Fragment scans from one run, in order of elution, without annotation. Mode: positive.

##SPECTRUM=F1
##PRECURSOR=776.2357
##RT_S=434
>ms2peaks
355.0573 (999)
299.0448 (389)
359.0162 (362)
223.0396 (353)
371.0900 (328)
429.0814 (321)
356.0560 (311)
284.9899 (218)
372.0935 (153)
300.0446 (141)
225.0186 (129)
357.0531 (127)
360.0174 (107)
445.1144 (107)
361.0123 (102)
297.0651 (99)
301.0441 (98)
167.0217 (91)
358.0539 (84)
430.0806 (79)
373.0864 (77)
281.0340 (63)
END

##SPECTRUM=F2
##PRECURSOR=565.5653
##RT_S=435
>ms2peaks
310.2950 (999)
282.2614 (991)
327.3217 (283)
311.2978 (236)
299.2894 (231)
309.3119 (161)
281.2770 (158)
283.2641 (144)
565.5663 (104)
328.3239 (82)
184.8600 (53)
300.2914 (53)
312.3008 (26)
104.9470 (23)
284.2717 (22)
END

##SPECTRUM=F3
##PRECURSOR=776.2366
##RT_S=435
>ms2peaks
355.0573 (999)
299.0452 (468)
359.0171 (415)
223.0394 (383)
371.0892 (362)
356.0580 (349)
284.9918 (219)
429.0796 (197)
357.0573 (174)
300.0470 (149)
360.0221 (133)
373.0798 (127)
297.0664 (118)
430.0810 (114)
225.0202 (104)
372.0932 (102)
445.1128 (100)
301.0431 (89)
224.0392 (87)
361.0127 (86)
167.0223 (84)
431.0751 (64)
END

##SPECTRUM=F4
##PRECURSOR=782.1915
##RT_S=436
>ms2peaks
782.1916 (999)
356.0583 (144)
355.0589 (126)
357.0560 (116)
223.0383 (93)
299.0471 (86)
587.5453 (78)
301.0442 (71)
362.0167 (60)
300.0497 (59)
451.2563 (58)
373.0779 (53)
358.0495 (51)
138.9429 (48)
359.0172 (47)
372.0942 (42)
225.0430 (41)
371.0888 (40)
361.0158 (39)
588.5444 (36)
430.0760 (35)
302.0490 (34)
END

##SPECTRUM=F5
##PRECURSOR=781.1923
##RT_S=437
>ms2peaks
781.1924 (999)
357.0545 (253)
356.0603 (137)
300.0453 (123)
587.5447 (104)
433.2520 (102)
355.0618 (91)
361.0134 (91)
223.0404 (83)
451.2620 (77)
284.9897 (74)
431.0788 (73)
371.0919 (71)
362.0085 (70)
359.0156 (70)
299.0441 (66)
224.0422 (61)
358.0557 (61)
430.0787 (54)
167.0246 (53)
360.0221 (52)
452.2572 (49)
END

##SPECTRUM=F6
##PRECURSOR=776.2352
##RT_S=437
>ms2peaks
355.0573 (999)
299.0447 (445)
359.0146 (430)
223.0386 (336)
356.0576 (334)
371.0883 (320)
429.0831 (239)
284.9908 (224)
297.0657 (217)
301.0461 (174)
224.0413 (158)
300.0428 (138)
451.2547 (134)
445.1165 (124)
373.0661 (123)
357.0539 (114)
372.0930 (111)
587.5490 (111)
167.0236 (104)
225.0207 (99)
120.9294 (97)
360.0179 (94)
END

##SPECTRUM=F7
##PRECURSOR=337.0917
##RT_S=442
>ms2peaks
175.0031 (999)
184.8594 (784)
104.9485 (707)
308.0645 (283)
172.9458 (272)
90.9300 (261)
186.9635 (238)
END

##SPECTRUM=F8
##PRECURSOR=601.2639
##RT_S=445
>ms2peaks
519.2572 (999)
520.2585 (294)
521.2644 (80)
184.8574 (70)
599.5333 (59)
104.9480 (41)
181.0526 (30)
266.8719 (29)
186.9670 (26)
599.4244 (26)
336.1058 (20)
END

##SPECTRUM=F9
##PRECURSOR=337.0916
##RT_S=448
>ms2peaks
175.0036 (999)
104.9481 (921)
176.0332 (562)
184.8574 (515)
335.1313 (449)
308.0792 (418)
277.1179 (383)
335.1710 (343)
172.9454 (328)
195.9663 (293)
221.0882 (285)
165.0187 (262)
209.0518 (262)
END

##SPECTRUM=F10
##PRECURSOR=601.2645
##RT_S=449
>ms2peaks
519.2571 (999)
520.2609 (320)
599.5051 (60)
184.8582 (59)
104.9490 (57)
521.2668 (41)
186.9683 (35)
522.2752 (31)
337.0943 (29)
598.4938 (27)
284.8038 (25)
179.0723 (23)
181.0522 (22)
239.1040 (22)
107.9226 (20)
242.8272 (20)
END

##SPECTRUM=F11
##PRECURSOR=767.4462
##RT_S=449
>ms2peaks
685.4379 (999)
686.4433 (540)
687.4456 (114)
519.2613 (85)
102.0835 (75)
520.2644 (57)
587.5420 (47)
765.4373 (41)
195.1086 (41)
197.0542 (36)
184.8597 (33)
765.4987 (32)
764.5341 (32)
369.1399 (28)
176.9807 (28)
END

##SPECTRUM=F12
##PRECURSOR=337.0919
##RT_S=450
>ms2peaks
175.0035 (999)
104.9474 (895)
308.0750 (340)
80.8963 (335)
335.1638 (309)
184.8579 (290)
186.9669 (286)
292.9603 (187)
277.1490 (182)
279.0965 (168)
263.1428 (165)
235.1022 (163)
176.0305 (158)
END

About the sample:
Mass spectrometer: impact HD
Preparation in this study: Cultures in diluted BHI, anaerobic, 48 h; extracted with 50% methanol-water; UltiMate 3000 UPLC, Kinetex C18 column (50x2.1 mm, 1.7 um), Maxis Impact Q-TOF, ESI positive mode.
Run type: pooled QC
Data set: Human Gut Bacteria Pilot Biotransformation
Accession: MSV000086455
